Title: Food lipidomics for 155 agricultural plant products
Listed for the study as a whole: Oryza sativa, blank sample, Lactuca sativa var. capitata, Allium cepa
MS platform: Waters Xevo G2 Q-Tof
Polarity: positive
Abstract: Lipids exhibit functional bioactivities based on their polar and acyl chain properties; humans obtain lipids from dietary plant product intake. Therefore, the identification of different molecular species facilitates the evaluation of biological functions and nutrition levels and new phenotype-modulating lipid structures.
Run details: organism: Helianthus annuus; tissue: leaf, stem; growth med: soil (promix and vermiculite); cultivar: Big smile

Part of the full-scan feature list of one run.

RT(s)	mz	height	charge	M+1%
132	583.422	7.1e2	-	-
132	629.268	6.8e2	-	-
132	283.207	6.6e2	-	-
132	724.451	5.9e2	-	-
132	714.505	4.0e2	-	-
132	707.433	3.5e2	-	-
133	816.496	5.9e2	-	-
133	256.209	4.5e2	-	-
133	743.490	4.2e2	-	-
133	170.131	6.1e2	-	-
133	118.088	5.0e2	-	-
133	264.237	4.6e2	-	-
134	391.286	4.1e2	-	-
135	355.283	1.4e3	-	-
135	129.100	6.0e2	-	-
136	599.403	5.9e2	-	-
136	337.243	5.4e2	-	-
136	617.411	4.5e2	-	-
137	332.284	9.6e2	-	-
137	830.523	3.3e2	-	-
137	185.118	9.2e2	-	-
137	300.291	4.3e2	-	-
138	842.547	7.4e2	-	-
138	149.933	7.3e2	-	-
138	619.446	5.2e2	-	-
140	547.397	1.5e3	1	32
140	747.403	8.5e2	-	-
140	772.471	8.4e2	1	32
140	768.501	4.7e2	-	-
140	729.496	4.3e2	-	-
140	767.495	3.2e2	-	-
140	646.460	1.0e3	-	-
140	772.486	8.2e2	-	-
140	585.423	3.7e2	-	-
140	629.458	3.2e2	-	-
141	715.515	4.4e2	-	-
141	710.476	3.5e2	-	-
141	1002.582	4.8e2	1	64
142	616.397	3.6e2	-	-
142	618.432	1.4e3	-	-
